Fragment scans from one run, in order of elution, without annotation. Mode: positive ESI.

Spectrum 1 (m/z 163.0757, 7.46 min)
163.0786,1000;105.0321,545;123.0568,479;136.0792,299;103.0568,287;121.0668,66

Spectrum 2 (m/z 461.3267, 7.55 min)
461.3225,1000;171.1378,291;443.3508,202;459.3732,202;285.1775,200;423.3573,192;401.3298,176;204.1555,161;459.2968,151;441.3622,149;139.0757,143;206.1860,136;141.1301,132;123.0810,124;203.1398,124;417.8829,124;155.1444,122;199.1106,122

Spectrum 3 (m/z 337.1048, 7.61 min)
337.1057,1000;228.9469,104;245.1592,59;239.0219,58;303.0781,58;335.1667,55;276.0372,51;130.0615,50;89.0614,47;180.1356,47;121.1018,45;294.3060,45;323.1675,44;194.0957,43;122.0181,41;168.1679,40;186.1055,40;313.7515,40

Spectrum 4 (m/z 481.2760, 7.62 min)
481.2757,1000;479.2636,363;461.3622,329;479.3101,298;443.3150,274;161.1297,229;272.1466,226;180.1142,219;323.1783,219;123.0414,216;465.3308,216;171.0991,212;446.8299,212;289.2831,209;160.1193,205;141.1326,202;465.3650,202;479.3461,202

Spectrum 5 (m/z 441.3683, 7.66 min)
423.3552,1000;109.1009,737;205.1938,510;336.2754,510;423.3233,460;205.1684,409;267.2393,364;192.8182,354;185.1352,344;133.1084,328;353.1472,328;171.1164,318;191.1833,313;268.2283,313;149.0916,308;232.1771,308;227.1468,303;398.3525,298

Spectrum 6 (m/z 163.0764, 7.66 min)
121.0690,1000;105.0363,859;137.0807,797

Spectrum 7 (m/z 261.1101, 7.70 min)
261.1098,1000;136.0930,101;219.1505,94;150.8678,89;155.0107,87;157.8030,82;227.1723,82;175.1248,78;186.1104,74;229.0280,74;248.9120,71;221.1506,62;197.1461,51;183.0908,50;129.8801,9

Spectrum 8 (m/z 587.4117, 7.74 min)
587.4114,1000;585.4326,890;117.0898,483;233.1736,308;157.1238,294;175.1322,294;233.0880,291;291.2136,246;99.0779,240;235.1400,218;411.3579,212;352.2284,209;503.2234,209;409.3433,198;268.2183,192;223.1003,189;166.1294,184;177.1169,175

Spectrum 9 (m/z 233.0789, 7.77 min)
233.0787,1000;172.0998,263;229.9768,108;88.0454,84;143.0807,75;173.1016,72;218.9799,72;86.0587,65;108.0921,65;190.1302,64;185.9617,62;162.0647,58;172.9845,49;129.1244,45;218.1158,42;133.0762,34;207.1263,34;87.0409,28

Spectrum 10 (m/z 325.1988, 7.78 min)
325.1980,1000;289.1849,120;323.1996,109;323.2975,106;97.0632,92;239.2216,91;239.9571,84;269.1385,80;153.0638,78;286.2742,77;267.2717,73;279.2306,69;139.1555,67;249.2603,66;153.1253,61;264.2606,56;281.2575,55;190.1083,53

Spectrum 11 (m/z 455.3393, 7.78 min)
455.3363,1000;453.3471,199;437.3393,155;435.3237,143;299.2035,117;159.1169,85;395.3360,85;147.0847,83;207.1746,81;172.0965,76;257.2491,74;133.1129,72;181.1028,72;439.3650,72;93.0701,71;203.1426,71;215.1501,71;92.0277,66

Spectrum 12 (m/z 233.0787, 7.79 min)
233.0796,1000;172.0939,421;173.0979,163;148.0992,121;174.1029,93;135.1160,89;192.0899,87;181.2232,79;175.0880,76;87.0427,75;95.0116,73;130.0864,70;158.0854,70;228.1893,58;151.0290,56;190.9673,56;209.2434,56;191.1377,50

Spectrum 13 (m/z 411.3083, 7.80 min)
411.3070,1000;183.1177,323;107.0853,193;393.3503,176;250.1796,161;161.1347,147;409.4211,130;96.1234,126;81.0183,124;339.3521,124;301.1359,119;186.1298,117;199.1808,114;212.1640,114;187.7826,112;173.1310,111;368.1164,107;409.2187,107

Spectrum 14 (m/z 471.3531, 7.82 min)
469.3500,1000;453.3347,803;425.3347,718;429.2784,571;195.1079,521;135.0860,507;191.1776,493;167.0687,486;190.1247,486;180.1171,479;187.0341,479;267.2099,444;469.2818,430;293.2189,415;136.1139,408;139.0710,408;191.2064,408;181.1241,401

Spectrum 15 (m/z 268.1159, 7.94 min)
186.1117,1000;268.1138,733;172.0965,343;98.9904,336;249.1467,310;86.1048,246;155.0429,220;224.1559,206;251.1608,202;99.0814,191;93.0682,188;173.1048,188;155.1370,177;123.1186,162;187.1375,159;121.0886,144;194.0763,144;245.0999,144

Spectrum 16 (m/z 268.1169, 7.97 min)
268.1180,1000;172.1000,569;249.1476,526;186.1114,484;187.1159,394;155.1173,351;209.0797,335;210.1246,335;250.1528,335;109.0659,324;120.0888,324;149.1415,303;208.0935,287;123.1143,282;161.1020,282;200.1530,282;211.1085,271;135.1277,266

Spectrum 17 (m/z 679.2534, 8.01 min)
365.1353,1000;337.1046,442;366.1393,314;677.4381,213;676.4865,122;452.3270,102;310.2292,97;475.1626,97;308.7008,95;675.9548,94;238.0577,92;305.1376,92;456.8202,91;133.0862,89;338.1175,89;335.1935,88;460.8191,85;107.0816,84

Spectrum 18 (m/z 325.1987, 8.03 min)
325.1989,1000;265.2578,239;284.2986,181;285.2752,173;283.2517,165;223.2026,157;93.0893,154;192.1809,149;163.1499,141;151.1464,133;114.1018,128;113.0973,122;129.0928,122;187.1702,122;261.2025,122;219.1448,120;235.0366,120;282.3122,120

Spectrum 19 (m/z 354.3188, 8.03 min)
354.3189,1000;331.3017,809;99.0625,683;313.2911,454;149.1033,256;159.0869,256;332.3062,256;256.1184,252;97.1025,240;331.3376,240;331.1290,237;248.1348,233;352.3443,225;212.0859,221;165.0167,214;121.9917,210;153.1672,202;114.0869,198

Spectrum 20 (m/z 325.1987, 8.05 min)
325.1993,1000;127.1461,126;139.1179,120;118.9800,118;319.7559,116;280.6909,114;265.2505,112;267.2716,110;179.1734,108;142.0528,106;314.1740,106;98.9844,102;269.1396,102;137.1318,100;167.0429,96;228.1502,96;270.1461,96;309.2003,96

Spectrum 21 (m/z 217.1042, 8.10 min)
217.1053,1000;136.0606,336;176.1102,336;200.1078,279;163.1422,264;101.0903,240;158.0903,236;201.1160,231;183.0908,226;129.0679,212;191.1129,183;172.1017,163;135.9261,154;144.0980,144;174.9591,115;158.1228,96;153.9383,58

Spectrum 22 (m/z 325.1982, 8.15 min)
325.2003,1000;170.8443,292;97.1039,253;289.2355,243;176.1076,215;115.0743,204;85.0271,190;225.1989,190;323.1938,190;119.0473,176;208.1204,172;121.1061,162;285.1352,158;323.2924,151;263.2693,148;307.1376,144;309.1689,141;318.9708,141

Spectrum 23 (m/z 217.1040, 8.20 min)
217.1048,1000;145.0710,370;101.0563,317;114.0677,286;183.0983,275;164.0959,270;157.0695,265;161.1346,233;193.1909,217;182.0940,185;176.0891,175;158.0824,169;181.1188,169;163.1498,164;209.0335,164;149.1438,90

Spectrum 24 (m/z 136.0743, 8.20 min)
136.0755,1000

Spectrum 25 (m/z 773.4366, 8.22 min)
459.3241,1000;460.3250,346;337.1045,208;338.1072,60;485.2657,38;337.1607,34;459.7823,32;461.3333,32;477.3294,31;340.6755,30;87.0427,30;429.2827,29;459.2604,29;462.3438,27;109.0679,27;770.5809,27;261.1124,26;173.1283,26

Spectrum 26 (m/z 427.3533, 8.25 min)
427.3516,1000;123.1186,710;409.3507,697;189.1322,469;191.1514,462;245.1803,448;81.0703,414;176.1129,407;389.2935,407;411.3631,400;153.0884,386;111.1143,379;231.2116,379;269.2189,379;387.2524,379;265.1981,372;171.1198,359;310.1135,359

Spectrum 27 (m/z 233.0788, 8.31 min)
233.0773,1000;172.0961,232;173.1004,122;215.0875,77;130.0615,75;157.8231,65;163.8949,65;175.0934,63;225.9874,63;214.1380,61;215.1225,59;198.1777,57;86.0588,54;217.1158,52;191.1378,51;87.0409,49;121.0406,48;212.0107,46

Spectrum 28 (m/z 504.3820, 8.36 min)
464.3648,1000;465.3702,885;502.3457,700;504.3842,677;464.3571,615;463.3527,577;360.2215,562;461.3184,562;232.1288,516;261.1103,500;464.3417,492;191.1049,461;502.8674,454;268.1118,446;407.2428,438;248.1883,431;334.3176,431;466.3759,431

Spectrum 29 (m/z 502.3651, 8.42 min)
461.3390,1000;479.3489,960;462.3427,456;480.3493,409;477.3452,118;463.2753,115;255.1236,107;481.3804,105;461.3956,104;453.7871,100;172.0941,90;260.1081,90;437.3368,89;269.1539,87;436.2730,84;461.5184,84;234.0623,82;133.1084,81

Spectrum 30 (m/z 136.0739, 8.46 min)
136.0731,1000;108.0714,69

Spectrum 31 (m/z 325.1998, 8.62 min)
325.1981,1000;285.2804,369;323.1569,186;81.0737,176;249.2631,158;163.1496,156;303.3130,141;174.9142,139;181.1614,139;185.1354,139;267.1608,136;267.2729,134;278.0686,134;118.0946,131;162.1101,124;124.0888,116;149.1266,114;163.1115,114

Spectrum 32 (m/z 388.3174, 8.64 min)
388.3173,1000;149.0241,807;90.9815,464;238.0541,428;167.0353,416;373.2374,392;284.8193,361;330.1306,355;178.0758,343;340.2494,337;177.1087,301;342.3062,301;373.3449,289;119.0840,247;149.0513,247;175.1456,241;188.0985,235;148.0650,223

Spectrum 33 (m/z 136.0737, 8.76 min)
136.0753,1000;136.0217,869;135.0937,717;136.1070,211

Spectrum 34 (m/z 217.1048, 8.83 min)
217.1040,1000;177.1328,261;176.0971,251;131.9730,242;140.1070,242;105.0361,232;174.0583,223;158.0765,190;174.1134,175;158.9615,166;172.0939,166;178.1026,166;195.9559,156;159.0818,114

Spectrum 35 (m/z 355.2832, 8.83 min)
355.2804,1000;172.0992,196;87.0446,179;191.9136,129;143.1212,122;353.1022,106;126.1326,103;353.2741,103;147.0509,101;278.1353,101;107.0836,91;319.3083,91;187.0940,89;235.1249,87;312.3197,87;311.3191,86;353.1935,86;313.3183,84

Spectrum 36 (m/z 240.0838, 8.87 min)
172.0959,1000;158.0774,581;158.0254,365;99.0768,284;163.0749,248;87.0464,243;198.1132,239;117.0922,225;141.8349,203;139.0898,198;195.1219,198;205.0685,194;222.1896,194;174.0950,180;207.0823,176;164.1112,162;193.1937,140;199.0630,50

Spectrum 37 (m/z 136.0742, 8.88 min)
119.0625,1000;108.0569,979;124.0535,917;118.0623,771

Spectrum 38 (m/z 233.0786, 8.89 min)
233.0790,1000;172.0968,281;168.8904,93;174.1053,87;87.0437,82;190.1044,64;191.0995,61;204.1326,59;231.2144,56;95.0580,52;183.0772,52;173.1020,50;148.0458,46;190.9030,46;138.0646,42;189.1171,40;192.9062,34;88.0453,32

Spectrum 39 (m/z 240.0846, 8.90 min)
172.0960,1000;240.0841,855;163.0772,726;200.1048,581;187.0693,460;163.0964,452;198.2236,452;105.0360,419;210.0608,395;117.0899,371;173.0942,339;223.1002,339;201.1130,331;158.0862,314;135.0512,274;221.1179,250;184.2034,218;223.1269,177

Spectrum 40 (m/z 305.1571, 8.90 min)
305.1571,1000;156.9972,139;303.1236,129;284.0215,112;211.2583,101;113.0612,99;245.1526,99;166.0960,95;141.9816,86;128.9730,82;266.1285,78;289.2861,68;245.1028,65;302.9808,51;262.1380,46;191.1430,21

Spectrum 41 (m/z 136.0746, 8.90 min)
136.0739,1000;94.0739,281;96.0862,217;118.0644,198;120.0624,175;94.0412,171

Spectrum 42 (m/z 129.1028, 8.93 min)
129.1040,1000;87.0562,312

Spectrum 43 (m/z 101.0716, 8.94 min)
101.0716,1000;101.0963,370;100.1092,272;100.8167,158

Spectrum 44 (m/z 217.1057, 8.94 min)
217.1044,1000;158.0802,401;203.0747,363;90.9779,279;175.1112,224;107.0878,203;159.0618,203;189.0599,198;199.0883,194;135.0907,173;149.1002,156;101.0524,152;143.0071,127;170.1460,118;132.0645,59

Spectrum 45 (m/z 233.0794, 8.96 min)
233.0789,1000;172.0979,220;190.8981,65;88.0604,63;174.1099,57;87.0420,52;179.0805,52;170.9770,52;190.1250,50;130.0860,49;173.0971,48;196.1677,46;174.0689,44;132.0097,40;191.8973,39;165.0934,37;166.0989,36;212.7786,36

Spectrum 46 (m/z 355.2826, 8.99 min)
355.2810,1000;353.3516,420;353.2106,239;350.0193,173;226.1098,144;249.2635,142;338.2104,142;107.0878,129;175.1117,126;353.1359,126;107.9660,123;338.0605,118;186.1108,115;272.0154,115;353.4012,115;276.2717,113;353.2778,113;249.0972,110

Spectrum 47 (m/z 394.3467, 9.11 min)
394.3466,1000;392.3581,293;254.0988,290;90.9817,190;98.0924,187;148.1210,174;376.3367,171;80.9486,165;190.1605,159;155.1198,156;198.1833,156;186.1109,153;215.1283,153;267.2491,153;335.2190,153;210.1274,150;247.2431,146;242.8455,140

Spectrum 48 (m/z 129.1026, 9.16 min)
129.1019,1000;115.0978,14

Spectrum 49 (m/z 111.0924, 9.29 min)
111.0929,1000;110.0699,367;111.0564,350;111.0719,147;111.1415,27

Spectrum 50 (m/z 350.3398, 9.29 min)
350.3401,1000;333.2957,291;284.8162,247;109.1031,236;155.1245,229;111.1163,219;151.1193,219;151.0956,216;142.1238,202;304.2765,199;196.1673,192;240.2435,185;254.1302,185;281.1873,182;188.1150,175;322.3278,168;161.1345,164;318.2360,164

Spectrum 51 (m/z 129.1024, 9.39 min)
129.1031,1000;85.0382,138

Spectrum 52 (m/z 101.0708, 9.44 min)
101.0710,1000;75.6504,170;96.6642,166;98.7177,17

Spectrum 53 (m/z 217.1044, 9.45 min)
217.1078,1000;175.0779,291;148.9815,247;159.0954,219;158.0817,203;90.9781,199;175.0305,199;80.9474,187;135.0678,187;176.1027,183;188.1183,179;200.1280,175;172.0943,147;82.9429,139;108.9871,124;198.9232,120;176.1238,116;193.1333,108

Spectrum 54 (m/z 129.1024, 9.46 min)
129.1018,1000;87.0911,217

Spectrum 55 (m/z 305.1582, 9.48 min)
305.1566,1000;303.0820,162;113.0606,131;107.0715,106;89.0202,104;178.1082,104;289.1448,104;286.1404,95;114.9658,91;226.0624,89;303.1404,78;257.1858,73;190.1196,71;246.0194,62;295.0333,62;207.1095,60;263.1311,60;203.9599,33

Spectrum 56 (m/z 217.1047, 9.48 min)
217.1055,1000;158.0806,498;106.0637,333;90.9797,247;148.9827,247;172.0942,221;80.9451,216;144.1006,212;162.0929,203;176.0927,190;190.1278,182;160.0717,177;82.9483,156;201.1050,151;202.0761,147;150.0657,143;202.0959,139;123.0769,125

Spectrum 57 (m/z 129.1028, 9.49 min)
129.1026,1000;111.1124,255

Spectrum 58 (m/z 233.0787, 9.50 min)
233.0793,1000;172.0956,322;159.0819,92;152.1061,87;176.0945,81;134.0045,70;99.9919,67;173.0997,66;151.0475,64;190.8991,63;130.0592,62;107.9661,60;189.1174,60;184.8870,56;217.1451,53;110.0731,49;189.0244,48;192.1286,48

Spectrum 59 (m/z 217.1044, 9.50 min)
217.1061,1000;80.9473,297;144.1029,209;149.0735,171;82.9428,168;148.9352,168;107.0837,138;177.0985,135;159.0794,132;87.0391,126;162.0750,126;178.1133,118;90.9760,112;148.0073,103;172.0993,94;191.1185,94;202.1013,91;161.1120,88

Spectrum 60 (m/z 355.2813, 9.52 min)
355.2814,1000;353.3506,268;97.1025,117;293.2700,109;307.9676,103;284.9776,101;91.0538,99;162.9113,97;308.1072,97;309.1935,95;320.2505,95;294.2719,93;353.2623,87;254.2414,86;281.0242,86;353.0891,83;339.3559,78;240.0835,76

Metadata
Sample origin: Homo sapiens
Mass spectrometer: maXis (Bruker Daltonics maXis series)
Preparation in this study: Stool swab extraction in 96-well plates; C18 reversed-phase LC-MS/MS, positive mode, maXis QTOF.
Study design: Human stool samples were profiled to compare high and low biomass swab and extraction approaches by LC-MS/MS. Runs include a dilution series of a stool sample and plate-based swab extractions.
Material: human stool
Data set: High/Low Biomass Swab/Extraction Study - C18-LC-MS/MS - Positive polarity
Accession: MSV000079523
